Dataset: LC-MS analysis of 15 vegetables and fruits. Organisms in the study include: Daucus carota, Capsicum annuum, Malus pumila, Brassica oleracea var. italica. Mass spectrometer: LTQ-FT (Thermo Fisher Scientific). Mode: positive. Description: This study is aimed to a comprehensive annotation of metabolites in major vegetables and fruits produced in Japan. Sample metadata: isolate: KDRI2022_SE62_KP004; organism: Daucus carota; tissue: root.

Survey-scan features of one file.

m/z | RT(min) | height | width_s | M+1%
441.208 | 66.64 | 7.2e3 | 19 | -
390.264 | 66.64 | 6.0e3 | 116 | -
266.231 | 66.64 | 4.6e3 | 41 | -
381.079 | 66.71 | 3.3e3 | 107 | -
329.290 | 66.71 | 2.4e3 | 56 | -
634.227 | 66.83 | 7.1e4 | 19 | -
639.180 | 66.83 | 1.9e4 | 20 | 36
747.085 | 66.83 | 1.3e4 | 96 | -
323.127 | 66.83 | 7.5e3 | 15 | -
839.173 | 66.83 | 6.9e3 | 29 | -
253.086 | 66.83 | 2.9e3 | 29 | -
361.278 | 66.83 | 2.8e3 | 52 | -
743.194 | 66.89 | 5.0e3 | 41 | -
339.234 | 66.96 | 4.8e3 | 80 | -
325.256 | 66.96 | 4.7e3 | 154 | -
413.212 | 66.96 | 3.3e3 | 83 | -
396.225 | 67.04 | 3.1e3 | 45 | -
243.176 | 67.04 | 2.2e3 | 41 | -
318.300 | 67.11 | 2.7e4 | 19 | -
967.410 | 67.11 | 7.6e3 | 72 | -
360.235 | 67.11 | 3.2e3 | 79 | -
750.203 | 67.19 | 1.6e4 | 157 | -
743.207 | 67.19 | 5.9e3 | 64 | -
195.087 | 67.19 | 3.2e3 | 37 | -
635.230 | 67.27 | 2.7e4 | 22 | -
655.156 | 67.27 | 2.2e4 | 25 | -
641.259 | 67.33 | 6.2e3 | 19 | -
380.951 | 67.47 | 6.3e3 | 34 | -
325.211 | 67.47 | 5.8e3 | 60 | -
383.203 | 67.47 | 3.3e3 | 23 | -
376.234 | 67.47 | 2.0e3 | 28 | -
674.482 | 67.53 | 1.0e4 | 143 | -
266.233 | 67.53 | 4.0e3 | 44 | -
250.208 | 67.53 | 3.5e3 | 38 | -
224.011 | 67.53 | 3.0e3 | 67 | -
436.256 | 67.53 | 2.8e3 | 45 | -
219.076 | 67.65 | 4.9e3 | 141 | -
271.209 | 67.65 | 2.8e3 | 22 | -
634.315 | 67.70 | 2.5e4 | 22 | 35
302.305 | 67.83 | 1.4e4 | 15 | -
397.224 | 67.83 | 7.5e3 | 62 | -
323.241 | 67.83 | 2.4e3 | 15 | -
408.279 | 67.90 | 4.7e3 | 26 | -
195.087 | 67.96 | 4.4e3 | 28 | -
258.279 | 68.08 | 2.1e4 | 13 | -
736.479 | 68.08 | 5.9e3 | 32 | -
959.676 | 68.14 | 7.0e3 | 239 | -
381.078 | 68.14 | 3.7e3 | 51 | -
253.085 | 68.19 | 3.4e3 | 60 | -
390.303 | 68.19 | 3.3e3 | 43 | -
329.286 | 68.19 | 3.3e3 | 32 | -
360.239 | 68.19 | 2.5e3 | 37 | -
333.299 | 68.24 | 4.5e3 | 174 | -
279.159 | 68.24 | 3.1e3 | 39 | -
743.202 | 68.37 | 6.1e3 | 95 | -
171.076 | 68.37 | 4.0e3 | 93 | -
750.986 | 68.37 | 4.0e3 | 43 | -
318.300 | 68.45 | 5.7e4 | 18 | -
461.154 | 68.52 | 6.3e3 | 39 | -
581.148 | 68.52 | 4.5e3 | 37 | -
920.623 | 68.52 | 4.1e3 | 33 | -
748.641 | 68.61 | 1.2e4 | 33 | -
670.706 | 68.61 | 6.4e3 | 147 | -
382.247 | 68.61 | 5.5e3 | 38 | -
411.196 | 68.61 | 4.7e3 | 36 | -
759.244 | 68.68 | 1.6e4 | 15 | -
392.281 | 68.68 | 5.0e3 | 43 | -
583.254 | 68.79 | 5.2e4 | 19 | 34
507.129 | 68.79 | 3.6e4 | 22 | -
524.154 | 68.79 | 2.8e4 | 22 | 31
545.084 | 68.79 | 2.7e4 | 22 | 30
529.110 | 68.79 | 1.8e4 | 18 | -
380.188 | 68.79 | 1.8e4 | 21 | 28
538.228 | 68.79 | 1.3e4 | 22 | -
328.274 | 68.79 | 3.9e3 | 58 | -
543.183 | 68.86 | 1.4e4 | 21 | -
962.247 | 68.86 | 9.7e3 | 18 | -
559.159 | 68.86 | 9.2e3 | 18 | -
418.301 | 68.86 | 3.9e3 | 22 | -
847.062 | 68.93 | 5.8e3 | 76 | -
846.069 | 68.98 | 6.3e3 | 84 | -
361.276 | 68.98 | 5.0e3 | 36 | -
586.226 | 69.03 | 1.8e4 | 23 | -
591.183 | 69.03 | 1.6e4 | 22 | -
607.154 | 69.03 | 9.2e3 | 19 | -
195.087 | 69.09 | 3.4e3 | 48 | -
328.285 | 69.17 | 3.8e4 | 18 | -
550.258 | 69.17 | 2.0e4 | 21 | -
491.134 | 69.17 | 6.2e3 | 18 | -
395.224 | 69.17 | 5.7e3 | 134 | -
363.294 | 69.17 | 4.7e3 | 47 | -
297.242 | 69.17 | 3.5e3 | 61 | -
341.138 | 69.24 | 3.3e4 | 22 | -
311.185 | 69.24 | 1.8e4 | 26 | -
311.127 | 69.24 | 1.3e4 | 22 | -
748.641 | 69.24 | 1.2e4 | 40 | -
323.128 | 69.24 | 8.4e3 | 18 | -
1120.597 | 69.24 | 6.7e3 | 40 | -
962.244 | 69.32 | 1.1e4 | 50 | -
610.565 | 69.32 | 8.7e3 | 39 | -
404.317 | 69.32 | 3.9e3 | 40 | -
145.049 | 69.32 | 3.7e3 | 58 | -
390.301 | 69.32 | 3.5e3 | 28 | -
295.226 | 69.39 | 4.1e3 | 65 | -
889.219 | 69.45 | 4.7e3 | 44 | -
902.321 | 69.58 | 1.0e4 | 18 | -
567.185 | 69.58 | 7.5e3 | 29 | -
266.232 | 69.58 | 4.0e3 | 87 | -
339.234 | 69.58 | 3.8e3 | 53 | -
729.254 | 69.64 | 1.5e4 | 22 | -
889.240 | 69.64 | 6.2e3 | 21 | -
533.177 | 69.71 | 1.7e4 | 18 | -
921.261 | 69.71 | 6.6e3 | 28 | -
329.289 | 69.71 | 3.5e3 | 38 | -
390.308 | 69.71 | 3.3e3 | 29 | -
399.143 | 69.88 | 2.1e4 | 21 | -
581.147 | 69.88 | 4.8e3 | 49 | -
196.017 | 69.88 | 4.2e3 | 105 | -
311.222 | 69.88 | 3.3e3 | 29 | -
517.183 | 69.93 | 1.0e4 | 22 | -
690.254 | 69.93 | 8.5e3 | 11 | -
381.132 | 69.93 | 2.6e3 | 18 | -
581.155 | 70.00 | 3.9e3 | 36 | -
250.210 | 70.00 | 3.2e3 | 58 | -
747.086 | 70.06 | 1.5e4 | 121 | -
967.417 | 70.06 | 9.1e3 | 77 | -
265.118 | 70.06 | 4.6e3 | 103 | -
394.301 | 70.06 | 2.9e3 | 22 | -
634.317 | 70.12 | 3.5e4 | 20 | -
843.095 | 70.12 | 1.4e4 | 27 | -
373.240 | 70.12 | 7.8e3 | 378 | -
355.229 | 70.20 | 1.2e4 | 534 | -
959.674 | 70.20 | 7.5e3 | 123 | -
404.317 | 70.20 | 3.5e3 | 53 | -
655.157 | 70.27 | 6.7e4 | 33 | 38
323.127 | 70.27 | 5.1e4 | 24 | 20
599.191 | 70.27 | 3.0e4 | 24 | 39
429.132 | 70.27 | 9.0e3 | 25 | -
299.091 | 70.27 | 7.4e3 | 25 | -
736.502 | 70.27 | 7.3e3 | 42 | -
295.228 | 70.27 | 4.2e3 | 25 | -
614.739 | 70.36 | 1.9e4 | 515 | -
479.168 | 70.36 | 1.4e4 | 19 | -
748.640 | 70.36 | 1.4e4 | 152 | -
271.209 | 70.36 | 3.4e3 | 33 | -
586.227 | 70.44 | 1.3e4 | 25 | -
413.159 | 70.44 | 1.2e4 | 25 | -
219.076 | 70.44 | 6.1e3 | 173 | -
329.287 | 70.44 | 4.3e3 | 39 | -
591.183 | 70.53 | 1.6e4 | 25 | -
671.961 | 70.53 | 1.3e4 | 265 | -
409.176 | 70.53 | 7.3e3 | 32 | -
846.071 | 70.53 | 6.0e3 | 35 | -
243.177 | 70.53 | 3.8e3 | 70 | -
236.091 | 70.53 | 3.6e3 | 87 | -
477.153 | 70.61 | 8.5e3 | 19 | -
413.233 | 70.61 | 3.0e3 | 41 | -
229.179 | 70.69 | 1.3e4 | 32 | -
847.075 | 70.82 | 9.3e3 | 33 | -
380.959 | 70.82 | 6.1e3 | 67 | -
537.212 | 70.95 | 1.5e4 | 15 | -
395.223 | 70.95 | 6.0e3 | 119 | -
889.236 | 70.95 | 5.5e3 | 41 | -
266.233 | 71.00 | 3.9e3 | 48 | -
382.244 | 71.15 | 4.7e3 | 32 | -
583.254 | 71.24 | 6.7e4 | 22 | 37
950.331 | 71.24 | 5.5e3 | 21 | -
339.234 | 71.24 | 3.1e3 | 32 | -
448.250 | 71.30 | 1.6e4 | 14 | -
390.265 | 71.30 | 7.3e3 | 147 | -
328.273 | 71.30 | 6.3e3 | 190 | -
311.184 | 71.30 | 5.3e3 | 18 | -
246.133 | 71.30 | 5.1e3 | 103 | -
250.209 | 71.30 | 3.5e3 | 41 | -
243.177 | 71.30 | 3.4e3 | 35 | -
964.823 | 71.37 | 1.1e4 | 96 | -
847.060 | 71.37 | 5.9e3 | 48 | -
459.143 | 71.41 | 3.1e4 | 22 | 30
841.266 | 71.41 | 1.7e4 | 23 | 38
390.302 | 71.41 | 3.0e3 | 52 | -
339.122 | 71.46 | 9.4e3 | 14 | -
171.076 | 71.46 | 5.5e3 | 55 | -
422.199 | 71.53 | 1.6e4 | 23 | -
410.308 | 71.53 | 1.2e4 | 16 | -
743.207 | 71.53 | 7.1e3 | 56 | -
673.219 | 71.60 | 2.1e4 | 84 | -
747.084 | 71.60 | 1.4e4 | 49 | -
325.255 | 71.60 | 6.5e3 | 219 | -
380.953 | 71.60 | 6.0e3 | 23 | -
337.219 | 71.60 | 4.8e3 | 122 | -
889.238 | 71.68 | 5.5e3 | 37 | -
271.209 | 71.68 | 4.6e3 | 52 | -
255.104 | 71.68 | 2.9e3 | 31 | -
333.299 | 71.68 | 2.5e3 | 21 | -
329.286 | 71.75 | 4.1e3 | 71 | -
893.338 | 71.82 | 1.1e4 | 35 | -
236.091 | 71.82 | 3.9e3 | 56 | -
436.253 | 71.82 | 3.3e3 | 31 | -
519.186 | 71.88 | 1.9e4 | 24 | -
541.168 | 71.88 | 8.3e3 | 14 | -
751.771 | 71.88 | 7.0e3 | 51 | -
311.221 | 71.88 | 4.5e3 | 118 | -
285.223 | 71.88 | 4.0e3 | 37 | -
677.373 | 71.94 | 4.2e4 | 20 | -
659.365 | 71.94 | 1.9e4 | 20 | 40
353.268 | 71.94 | 1.8e4 | 20 | -
258.279 | 71.94 | 1.6e4 | 16 | -
497.308 | 71.94 | 1.3e4 | 20 | -
715.329 | 71.94 | 9.3e3 | 12 | -
145.049 | 71.94 | 5.3e3 | 91 | -
694.399 | 71.99 | 5.2e4 | 20 | 35
699.354 | 71.99 | 1.6e4 | 16 | -
959.666 | 71.99 | 7.6e3 | 31 | -
392.283 | 72.03 | 5.8e3 | 44 | -
581.142 | 72.03 | 5.3e3 | 33 | -
364.268 | 72.03 | 4.3e3 | 21 | -
811.276 | 72.08 | 1.3e4 | 20 | 70
806.327 | 72.08 | 1.0e4 | 24 | -
569.256 | 72.08 | 6.9e3 | 14 | -
383.259 | 72.08 | 5.9e3 | 156 | -
512.273 | 72.08 | 5.5e3 | 48 | -
381.243 | 72.15 | 1.2e4 | 286 | -
376.287 | 72.15 | 1.1e4 | 118 | -
297.242 | 72.15 | 5.3e3 | 17 | -
383.200 | 72.15 | 3.0e3 | 39 | -
397.219 | 72.22 | 9.1e3 | 260 | -
344.268 | 72.22 | 6.8e3 | 143 | -
363.292 | 72.22 | 5.3e3 | 75 | -
390.268 | 72.22 | 4.5e3 | 27 | -
327.271 | 72.27 | 2.6e4 | 381 | -
907.273 | 72.27 | 7.1e3 | 25 | -
323.239 | 72.27 | 4.5e3 | 26 | -
889.255 | 72.34 | 8.6e3 | 16 | -
342.253 | 72.34 | 7.9e3 | 177 | -
867.287 | 72.34 | 5.5e3 | 44 | -
408.278 | 72.34 | 4.6e3 | 36 | -
257.193 | 72.41 | 3.4e3 | 39 | -
759.242 | 72.53 | 3.2e4 | 25 | 49
237.087 | 72.53 | 1.2e4 | 250 | -
369.223 | 72.53 | 5.6e3 | 14 | -
476.226 | 72.58 | 1.3e4 | 30 | -
743.207 | 72.58 | 6.2e3 | 53 | -
502.240 | 72.58 | 5.2e3 | 26 | -
583.255 | 72.62 | 3.2e4 | 20 | 35
516.307 | 72.62 | 1.9e4 | 20 | -
614.740 | 72.62 | 1.8e4 | 15 | -
448.231 | 72.62 | 1.0e4 | 30 | -
267.122 | 72.66 | 2.7e4 | 26 | -
196.016 | 72.66 | 3.9e3 | 23 | -
285.133 | 72.71 | 2.2e4 | 17 | -
489.229 | 72.71 | 1.0e4 | 12 | -
518.275 | 72.71 | 9.6e3 | 13 | -
385.165 | 72.71 | 7.9e3 | 18 | -
418.222 | 72.76 | 7.3e4 | 37 | 26
409.162 | 72.76 | 6.8e4 | 33 | 20
795.333 | 72.76 | 5.5e4 | 23 | 51
471.250 | 72.76 | 1.2e4 | 20 | -
457.231 | 72.76 | 1.1e4 | 18 | -
611.605 | 72.76 | 6.8e3 | 27 | -
790.567 | 72.76 | 4.6e3 | 19 | -
266.232 | 72.81 | 3.7e4 | 31 | -
433.241 | 72.81 | 2.7e4 | 33 | -
271.188 | 72.86 | 5.7e4 | 38 | 14
504.257 | 72.86 | 1.1e4 | 30 | -
287.161 | 72.86 | 9.8e3 | 27 | -
461.160 | 72.86 | 8.1e3 | 19 | -
845.063 | 72.86 | 5.5e3 | 19 | -
294.263 | 72.91 | 5.4e3 | 23 | -
341.250 | 73.03 | 3.3e4 | 422 | -
343.266 | 73.03 | 2.9e4 | 486 | -
359.261 | 73.10 | 1.5e4 | 405 | -
859.276 | 73.17 | 3.4e4 | 22 | -
191.070 | 73.17 | 2.1e4 | 19 | -
325.250 | 73.22 | 1.1e4 | 14 | -
253.056 | 73.39 | 4.0e4 | 29 | -
253.038 | 73.45 | 3.2e4 | 23 | -
611.608 | 73.52 | 6.6e4 | 20 | -
751.775 | 73.59 | 7.6e4 | 28 | -
253.115 | 73.59 | 3.0e4 | 34 | -
1380.855 | 73.63 | 5.4e4 | 32 | -
253.025 | 73.63 | 2.4e4 | 22 | -
736.488 | 73.68 | 5.7e4 | 30 | -
262.143 | 73.88 | 3.6e4 | 23 | -
249.206 | 73.88 | 2.7e4 | 410 | -
286.310 | 74.21 | 4.1e4 | 16 | -
387.180 | 74.41 | 2.9e4 | 24 | -
425.136 | 74.41 | 9.2e3 | 21 | -
346.331 | 74.48 | 8.0e4 | 21 | 23
843.093 | 74.48 | 1.8e4 | 89 | -
670.711 | 74.48 | 7.4e3 | 52 | -
236.091 | 74.48 | 4.7e3 | 61 | -
373.240 | 74.55 | 7.0e3 | 85 | -
346.286 | 74.62 | 3.4e3 | 39 | -
847.054 | 74.76 | 7.1e3 | 35 | -
257.192 | 74.76 | 3.7e3 | 29 | -
637.166 | 74.83 | 1.2e4 | 15 | -
533.179 | 74.89 | 8.2e3 | 18 | -
271.188 | 74.94 | 1.0e4 | 160 | -
749.420 | 75.06 | 5.9e3 | 23 | -
476.276 | 75.14 | 6.1e4 | 21 | 25
265.117 | 75.21 | 4.7e3 | 35 | -
363.292 | 75.29 | 5.5e3 | 98 | -
921.254 | 75.34 | 9.4e3 | 128 | -
266.233 | 75.34 | 5.9e3 | 61 | -
429.210 | 75.34 | 4.8e3 | 55 | -
397.218 | 75.41 | 1.0e4 | 160 | -
323.239 | 75.41 | 5.2e3 | 72 | -
279.160 | 75.41 | 3.9e3 | 34 | -
196.017 | 75.41 | 3.3e3 | 26 | -
282.185 | 75.49 | 3.9e4 | 26 | -
413.159 | 75.49 | 2.1e4 | 22 | -
568.217 | 75.49 | 2.0e4 | 14 | -
748.639 | 75.49 | 1.7e4 | 68 | -
293.174 | 75.49 | 7.3e3 | 26 | -
377.288 | 75.49 | 5.2e3 | 94 | -
353.138 | 75.57 | 1.5e4 | 18 | -
355.229 | 75.57 | 9.5e3 | 336 | -
329.287 | 75.57 | 6.2e3 | 128 | -
171.076 | 75.57 | 5.9e3 | 50 | -
198.185 | 75.64 | 1.5e4 | 344 | -
250.209 | 75.64 | 4.3e3 | 94 | -
325.212 | 75.71 | 6.8e3 | 78 | -
295.226 | 75.71 | 5.9e3 | 116 | -
399.233 | 75.71 | 4.2e3 | 26 | -
404.317 | 75.71 | 4.1e3 | 30 | -
394.300 | 75.71 | 3.5e3 | 27 | -
751.236 | 75.78 | 5.2e4 | 20 | 39
767.208 | 75.78 | 2.7e4 | 20 | -
346.283 | 75.78 | 3.5e3 | 38 | -
746.279 | 75.84 | 5.2e4 | 20 | 43
535.196 | 75.84 | 4.5e4 | 20 | -
517.184 | 75.84 | 2.1e4 | 24 | -
889.246 | 75.84 | 6.4e3 | 36 | -
346.257 | 75.84 | 5.3e3 | 41 | -
614.040 | 75.84 | 4.6e3 | 33 | -
675.330 | 75.90 | 3.6e3 | 27 | -
257.191 | 75.90 | 3.1e3 | 43 | -
1127.637 | 75.97 | 8.2e3 | 34 | -
339.234 | 75.97 | 4.8e3 | 73 | -
382.245 | 75.97 | 4.6e3 | 59 | -
613.740 | 76.10 | 1.3e4 | 22 | -
255.106 | 76.10 | 4.0e3 | 73 | -
701.371 | 76.15 | 4.2e4 | 18 | 40
615.793 | 76.15 | 9.2e3 | 119 | -
145.049 | 76.15 | 4.7e3 | 98 | -
661.378 | 76.21 | 4.5e4 | 22 | 32
355.284 | 76.21 | 3.6e4 | 22 | -
717.344 | 76.21 | 2.3e4 | 14 | -
499.325 | 76.21 | 2.0e4 | 26 | -
517.336 | 76.21 | 1.3e4 | 18 | -
236.092 | 76.21 | 6.6e3 | 55 | -
648.243 | 76.27 | 3.7e4 | 19 | 41
653.198 | 76.27 | 3.3e4 | 22 | 52
669.171 | 76.27 | 2.0e4 | 19 | -
207.159 | 76.27 | 7.0e3 | 87 | -
611.948 | 76.27 | 6.3e3 | 51 | -
361.276 | 76.33 | 5.1e3 | 122 | -
518.323 | 76.40 | 2.6e4 | 22 | -
380.939 | 76.40 | 8.1e3 | 17 | -
346.287 | 76.47 | 3.2e3 | 44 | -
190.050 | 76.58 | 2.9e4 | 28 | -
753.230 | 76.58 | 1.3e4 | 13 | -
751.770 | 76.58 | 8.7e3 | 46 | -
563.832 | 76.58 | 6.4e3 | 55 | -
732.301 | 76.62 | 6.4e4 | 21 | 47
613.720 | 76.62 | 1.7e4 | 78 | -
223.097 | 76.62 | 1.0e4 | 21 | -
673.219 | 76.69 | 3.1e4 | 121 | -
177.054 | 76.69 | 1.4e4 | 28 | -
467.170 | 76.69 | 1.1e4 | 14 | -
750.990 | 76.69 | 7.8e3 | 20 | -
408.278 | 76.69 | 5.6e3 | 81 | -
1059.342 | 76.75 | 5.5e4 | 19 | 65
783.280 | 76.75 | 3.7e4 | 19 | -
291.101 | 76.75 | 3.5e4 | 19 | -
750.203 | 76.75 | 1.9e4 | 202 | -
674.482 | 76.75 | 1.9e4 | 63 | -
843.094 | 76.75 | 1.7e4 | 233 | -
962.238 | 76.75 | 1.6e4 | 40 | -
967.415 | 76.75 | 1.0e4 | 85 | -
736.467 | 76.75 | 1.0e4 | 72 | -
1214.402 | 76.81 | 5.0e4 | 15 | 71
621.172 | 76.81 | 3.1e4 | 31 | 41
598.184 | 76.81 | 2.1e4 | 22 | -
612.643 | 76.81 | 1.5e4 | 82 | -
959.680 | 76.81 | 1.2e4 | 94 | -
675.328 | 76.81 | 6.2e3 | 87 | -
637.147 | 76.87 | 4.7e4 | 31 | 32
676.597 | 76.87 | 7.3e3 | 175 | -
254.102 | 76.94 | 2.7e4 | 279 | -
327.008 | 77.06 | 2.0e4 | 29 | -
329.004 | 77.06 | 1.7e4 | 32 | -
216.123 | 77.06 | 5.6e3 | 203 | -
653.200 | 77.13 | 2.3e4 | 16 | -
648.244 | 77.13 | 1.7e4 | 16 | -
265.118 | 77.20 | 4.9e3 | 63 | -
186.076 | 77.20 | 4.1e3 | 91 | -
401.138 | 77.27 | 1.5e4 | 17 | -
219.076 | 77.27 | 1.0e4 | 178 | -
729.252 | 77.35 | 4.1e4 | 26 | 40
